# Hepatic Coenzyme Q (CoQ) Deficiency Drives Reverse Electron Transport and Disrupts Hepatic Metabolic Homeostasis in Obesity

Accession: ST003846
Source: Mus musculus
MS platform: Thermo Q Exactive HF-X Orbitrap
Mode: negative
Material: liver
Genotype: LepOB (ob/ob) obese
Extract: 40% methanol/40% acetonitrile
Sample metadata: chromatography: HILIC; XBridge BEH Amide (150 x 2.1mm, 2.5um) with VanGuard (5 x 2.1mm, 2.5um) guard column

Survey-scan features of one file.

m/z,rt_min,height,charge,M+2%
328.984,6.30,1.7e5,-,-
403.000,6.30,1.6e5,-,-
320.997,6.30,1.3e5,-,-
739.002,6.30,1.3e5,-,-
545.015,6.30,1.3e5,-,-
120.017,6.30,1.2e5,-,-
485.003,6.30,1.2e5,-,-
143.991,6.30,1.2e5,-,-
265.075,6.30,1.1e5,-,-
122.022,6.30,1.1e5,-,-
327.046,6.30,9.7e4,-,-
417.322,6.30,9.7e4,-,-
511.017,6.30,8.4e4,-,-
103.040,6.30,8.2e4,-,-
155.033,6.30,7.9e4,-,-
532.983,6.30,6.9e4,-,-
141.432,6.30,6.2e4,-,-
486.973,6.30,5.7e4,-,-
313.104,6.30,3.1e4,-,-
283.029,6.30,2.7e4,-,-
171.028,6.32,9.7e4,-,-
267.090,6.32,9.0e4,-,-
94.975,6.32,8.9e4,-,-
627.018,6.32,7.1e4,-,-
216.924,6.32,3.8e4,-,-
360.990,6.32,2.6e4,-,-
196.994,6.34,1.9e5,-,-
116.918,6.34,1.8e5,-,-
141.078,6.34,1.7e5,-,-
192.879,6.34,6.5e4,-,-
450.980,6.34,6.3e4,-,-
140.604,6.34,5.5e4,-,-
422.998,6.34,3.8e4,-,-
142.012,6.34,3.2e4,-,-
100.904,6.34,2.4e4,-,-
185.939,6.36,1.1e5,-,-
173.958,6.36,1.1e5,-,-
368.977,6.36,9.2e4,-,-
194.875,6.36,7.8e4,-,-
196.025,6.36,5.3e4,-,-
97.976,6.36,4.5e4,-,-
84.009,6.36,3.0e4,-,-
180.924,6.39,1.7e5,-,-
137.918,6.39,7.8e4,-,-
252.047,6.39,6.6e4,-,-
176.817,6.39,6.3e4,-,-
87.009,6.39,6.1e4,-,-
279.233,6.39,3.1e4,-,-
184.919,6.39,2.9e4,-,-
180.813,6.39,2.2e4,-,-
164.929,6.39,2.0e4,-,-
192.023,6.39,1.6e4,-,-
131.071,6.39,1.6e4,-,-
76.970,6.41,1.3e5,-,-
99.926,6.41,7.4e4,-,-
128.033,6.41,7.2e4,-,-
199.070,6.41,4.9e4,-,-
172.023,6.41,3.5e4,-,-
220.083,6.41,2.8e4,-,-
334.050,6.41,2.7e4,-,-
179.056,6.43,1.6e5,-,-
246.030,6.43,1.0e5,-,-
114.902,6.43,1.0e5,-,-
181.917,6.43,6.1e4,-,-
144.078,6.43,5.3e4,-,-
132.895,6.43,3.4e4,-,-
102.056,6.43,3.1e4,-,-
134.893,6.43,3.1e4,-,-
144.916,6.43,3.0e4,-,-
209.983,6.43,2.7e4,-,-
161.885,6.43,2.4e4,-,-
254.811,6.43,2.4e4,-,-
144.006,6.43,2.3e4,-,-
155.947,6.43,2.1e4,-,-
143.035,6.43,2.0e4,-,-
166.044,6.43,1.8e4,-,-
118.897,6.43,1.8e4,-,-
136.892,6.43,1.7e4,-,-
191.020,6.45,2.0e5,-,-
147.030,6.45,1.6e5,-,-
131.035,6.45,1.5e5,-,-
129.019,6.45,1.5e5,-,-
143.916,6.45,1.5e5,-,-
238.757,6.45,7.6e4,-,-
159.887,6.45,7.4e4,-,-
145.014,6.45,6.8e4,-,-
182.921,6.45,5.9e4,-,-
273.886,6.45,5.5e4,-,-
302.122,6.45,4.6e4,-,-
183.028,6.45,4.1e4,-,-
111.009,6.45,2.9e4,-,-
163.025,6.45,2.8e4,-,-
214.798,6.45,2.8e4,-,-
340.994,6.45,2.7e4,-,-
142.999,6.45,2.3e4,-,-
138.020,6.45,2.1e4,-,-
201.026,6.47,1.7e5,-,-
155.874,6.47,1.7e5,-,-
225.796,6.47,1.7e5,-,-
239.970,6.47,7.3e4,-,-
